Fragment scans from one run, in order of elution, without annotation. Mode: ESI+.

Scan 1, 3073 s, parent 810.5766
184.1496(19%),
208.0617(65%),
346.3917(6%),
454.4613(5%),
538.6591(3%),
546.5576(5%),
575.6786(3%),
577.7842(7%),
603.7252(61%),
623.7385(5%),
625.6879(100%),
643.7649(6%),
651.6324(5%),
652.6715(5%),
669.8169(37%),
680.6366(5%),
681.6996(3%),
698.8616(4%),
712.8073(33%),
722.8645(4%),
723.7042(72%),
750.8158(5%),
751.8427(4%),
752.9183(8%),
754.7167(4%),
764.8611(3%),
792.8086(47%),
793.7648(16%)

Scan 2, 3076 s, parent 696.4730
475.5363(7%),
476.5553(6%),
477.5620(6%),
542.5635(5%),
571.7582(6%),
580.9474(12%),
584.7236(7%),
585.7326(12%),
599.7559(16%),
620.8512(6%),
621.6903(7%),
623.7477(20%),
624.7574(7%),
625.9359(7%),
633.8847(5%),
634.8544(7%),
637.7817(5%),
638.7213(9%),
639.7376(23%),
640.7416(25%),
641.6215(60%),
649.6646(9%),
651.7343(7%),
652.6542(19%),
661.7964(8%),
678.7859(25%),
679.7872(100%),
680.6733(45%)

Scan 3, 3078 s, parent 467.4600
137.1183(14%),
138.1136(7%),
153.1661(6%),
169.1793(100%),
170.2031(7%),
298.7055(6%),
326.3960(16%),
367.4199(14%),
369.7400(9%),
382.8071(6%),
397.4507(35%),
408.5006(8%),
411.4933(26%),
423.6826(7%),
434.7245(10%),
436.4086(6%),
438.6652(9%)

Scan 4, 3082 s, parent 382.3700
123.1544(4%),
137.1356(5%),
151.1816(4%),
153.1979(2%),
209.2196(4%),
325.1685(100%)

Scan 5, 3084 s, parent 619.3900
451.2031(5%),
507.2660(100%),
563.3280(72%),
619.3913(18%)

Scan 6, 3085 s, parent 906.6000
286.8291(25%),
355.2578(12%),
429.1963(22%),
601.7263(10%),
629.9415(12%),
651.5445(8%),
665.8654(8%),
668.7107(8%),
671.9863(8%),
715.9810(8%),
789.0048(8%),
794.1171(12%),
794.8453(19%),
820.8372(9%),
823.9933(8%),
830.9574(8%),
840.4279(13%),
844.0532(8%),
847.0675(20%),
848.0731(8%),
849.0961(16%),
862.9708(7%),
870.9187(8%),
874.5187(17%),
875.1641(9%),
888.0201(14%),
888.9794(100%),
889.9077(14%)

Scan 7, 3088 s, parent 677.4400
125.0006(2%),
184.0732(100%),
185.0768(4%),
415.2049(2%),
453.1837(3%),
491.2358(3%),
507.2664(13%),
509.2426(8%),
547.2902(5%),
563.3278(11%),
565.3065(7%),
603.3591(4%),
619.3900(2%),
621.3754(2%)

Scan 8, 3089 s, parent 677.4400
184.1672(35%),
185.0559(4%),
471.4520(4%),
491.7599(3%),
535.6633(4%),
536.6728(9%),
547.5607(4%),
564.5955(5%),
565.6118(13%),
575.5144(3%),
593.6235(8%),
603.7672(6%),
613.6508(4%),
616.8265(6%),
617.8250(4%),
619.0056(7%),
619.6519(46%),
620.6893(9%),
621.5615(100%),
631.8358(4%),
641.6988(6%),
642.7677(2%),
644.9874(4%),
645.8890(3%),
649.1581(2%),
658.8766(22%),
659.7316(57%),
660.7332(4%)

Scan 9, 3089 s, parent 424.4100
97.1011(2%),
98.0965(2%),
99.0442(2%),
111.0805(7%),
111.1168(2%),
114.0914(2%),
128.1073(2%),
129.0910(5%),
296.3305(3%),
300.3252(2%),
322.3469(6%),
326.3783(5%),
338.3782(27%),
354.3730(74%),
366.3730(40%),
396.4199(26%),
406.4044(41%),
424.4158(100%)

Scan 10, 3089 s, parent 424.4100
97.1264(8%),
128.9361(100%),
167.1415(7%),
236.7820(7%),
297.2120(11%),
298.3117(13%),
301.3685(11%),
311.2954(8%),
312.6791(9%),
337.3372(6%),
339.3723(14%),
355.2900(19%),
355.9850(12%),
368.4147(54%),
398.1955(9%)

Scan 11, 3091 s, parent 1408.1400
685.8885(3%),
686.7711(3%),
703.7949(79%),
704.7926(100%),
705.7805(27%),
717.8118(4%),
718.9014(3%),
886.8927(49%),
887.8848(76%),
888.8666(27%)

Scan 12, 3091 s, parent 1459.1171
703.7900(55%),
717.7876(2%),
756.7836(81%),
770.8243(7%),
939.8508(100%),
940.7551(2%)

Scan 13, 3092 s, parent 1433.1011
685.7532(3%),
703.7706(66%),
717.7520(4%),
730.7192(86%),
731.6608(3%),
744.7469(10%),
833.9470(2%),
913.2275(10%),
913.8505(100%),
1374.4617(2%)

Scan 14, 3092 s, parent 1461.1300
703.8173(45%),
704.8318(46%),
705.8416(11%),
717.8276(2%),
718.8550(3%),
730.8380(6%),
731.9067(2%),
756.8101(63%),
757.8268(73%),
758.8048(21%),
770.7880(5%),
771.8323(8%),
772.9841(2%),
860.9821(3%),
939.9028(67%),
940.9338(100%),
941.9080(31%)

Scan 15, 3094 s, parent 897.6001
337.2637(19%),
339.3837(20%),
351.6689(26%),
496.8026(16%),
514.6576(19%),
521.8457(17%),
554.6647(18%),
558.6475(16%),
603.8500(19%),
604.5935(16%),
630.0377(24%),
691.7386(22%),
703.8358(100%),
729.9530(33%),
756.8683(55%),
780.8308(27%),
784.9548(18%),
785.9139(42%),
839.5455(39%),
852.1387(49%),
862.1659(42%),
863.9692(19%),
866.0370(25%),
878.9482(29%),
880.0935(90%),
881.1814(24%),
883.3876(34%),
888.6620(26%)

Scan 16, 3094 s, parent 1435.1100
686.8336(2%),
703.7637(43%),
704.7734(51%),
705.7618(11%),
717.7998(3%),
718.7980(2%),
730.7366(54%),
731.7311(64%),
732.7736(20%),
744.7709(4%),
745.7820(8%),
913.8353(69%),
914.8447(100%),
915.8518(29%)

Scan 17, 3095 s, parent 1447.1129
685.7861(3%),
703.7781(53%),
717.9249(3%),
743.8447(3%),
744.7803(81%),
758.9089(8%),
847.9690(2%),
927.8098(100%),
928.7983(3%)

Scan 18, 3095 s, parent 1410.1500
98.9842(3%),
124.9998(10%),
184.0732(100%),
185.0767(23%),
186.0776(11%)

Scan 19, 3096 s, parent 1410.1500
686.8146(3%),
687.7527(3%),
703.8266(37%),
704.8601(90%),
705.8235(100%),
706.8046(50%),
707.7827(8%),
718.8464(5%),
719.8745(4%),
720.8149(3%),
886.8854(15%),
887.9197(49%),
888.9240(85%),
889.9117(56%),
890.9408(10%)

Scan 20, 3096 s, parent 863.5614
279.2707(2%),
287.2355(3%),
427.2055(2%),
520.8352(6%),
521.7154(16%),
538.9136(3%),
555.6009(3%),
572.7076(2%),
579.4689(4%),
590.6962(2%),
603.7664(30%),
625.7285(3%),
675.9044(2%),
678.7791(5%),
718.6558(4%),
731.7297(6%),
732.8176(13%),
746.6870(6%),
783.6121(3%),
803.8912(5%),
805.2213(4%),
805.9430(5%),
819.7231(2%),
827.9237(3%),
831.0411(2%),
845.8893(100%),
847.0198(3%)

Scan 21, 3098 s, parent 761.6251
184.1720(96%),
184.9989(25%),
295.1553(5%),
370.0392(8%),
373.7528(8%),
388.4654(11%),
397.3567(16%),
435.1948(11%),
503.3386(7%),
504.3484(10%),
505.3578(10%),
530.0419(13%),
539.7664(9%),
549.7869(11%),
575.6493(13%),
576.8164(100%),
579.1945(8%),
597.7838(6%),
615.7340(23%),
620.8123(19%),
647.8098(14%),
660.7521(5%),
703.9674(31%),
722.0867(6%),
729.8921(7%),
743.9310(27%),
747.4690(5%),
748.9363(9%)

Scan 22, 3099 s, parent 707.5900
124.9998(3%),
184.0733(100%),
185.0769(43%),
186.0776(47%),
187.0811(13%)

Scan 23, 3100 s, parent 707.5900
184.1085(100%),
185.1157(46%),
186.1215(46%),
187.1047(10%),
583.6764(3%),
647.6719(2%),
651.6439(4%),
688.8862(16%),
689.7655(15%)

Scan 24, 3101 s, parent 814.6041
184.1406(21%),
196.1874(4%),
510.6851(3%),
526.6194(4%),
534.6116(7%),
551.7058(3%),
556.4615(3%),
578.6306(3%),
581.4314(4%),
599.5961(3%),
627.7598(8%),
628.7970(16%),
629.7233(100%),
670.6942(3%),
688.8452(3%),
702.7936(4%),
714.8455(6%),
734.7767(4%),
753.7930(7%),
754.7394(7%),
755.8474(7%),
756.8254(25%),
779.0486(6%),
780.1193(3%),
783.1019(9%),
783.9263(4%),
796.7781(35%),
805.9695(4%)

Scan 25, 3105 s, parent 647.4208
479.2354(6%),
535.2977(52%),
591.3605(100%),
647.4232(90%)

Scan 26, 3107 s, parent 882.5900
308.3132(52%),
515.7143(16%),
533.6818(20%),
561.5868(15%),
571.7313(21%),
576.0052(18%),
603.9751(17%),
607.9329(24%),
611.8727(18%),
620.6943(20%),
644.8829(16%),
666.8263(18%),
696.8048(46%),
706.9120(20%),
714.8937(19%),
743.0764(17%),
770.3542(20%),
771.0352(46%),
794.4769(19%),
823.0859(30%),
823.8906(16%),
824.8766(32%),
826.7456(28%),
850.7997(22%),
864.2854(53%),
865.0986(100%),
866.0095(19%),
872.4999(24%)

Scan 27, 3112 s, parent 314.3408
68.0945(2%),
71.0911(8%),
89.0562(4%),
128.9109(4%),
154.1809(5%),
197.2426(11%),
227.2267(4%),
246.7462(4%),
254.2849(12%),
256.2093(18%),
279.3110(5%),
290.9953(9%),
297.3335(100%),
299.3561(6%)

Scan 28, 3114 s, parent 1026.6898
522.6823(22%),
540.7076(100%),
541.6578(3%),
702.6985(24%),
864.8096(41%),
915.0840(2%),
1009.0092(6%)

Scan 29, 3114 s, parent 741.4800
91.8827(2%),
92.9381(2%),
93.9571(2%),
129.0546(3%),
148.0579(2%),
155.8166(2%),
162.9555(27%),
164.8400(2%),
168.8799(3%),
172.0799(2%),
184.0732(100%),
185.0770(8%),
233.8355(2%),
283.2603(4%),
346.2171(2%),
377.2675(3%),
378.2705(5%),
558.4633(12%),
682.4562(51%)

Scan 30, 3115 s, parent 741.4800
184.1358(9%),
377.4602(2%),
378.4368(3%),
558.6764(5%),
599.7427(3%),
600.6868(7%),
648.6643(3%),
649.7064(4%),
665.7937(2%),
681.7107(11%),
682.6860(100%),
683.6521(4%),
685.7983(2%),
722.8564(6%),
723.7965(11%)

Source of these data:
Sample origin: Homo sapiens
Acquired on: LTQ Orbitrap Velos
Sample: treatment: icMERS-CoV infection; method: lipidomics LC-MS/MS positive mode, HSS T3 column, LTQ Orbitrap Velos; material: primary human airway epithelial cells; time: 12 h
Study: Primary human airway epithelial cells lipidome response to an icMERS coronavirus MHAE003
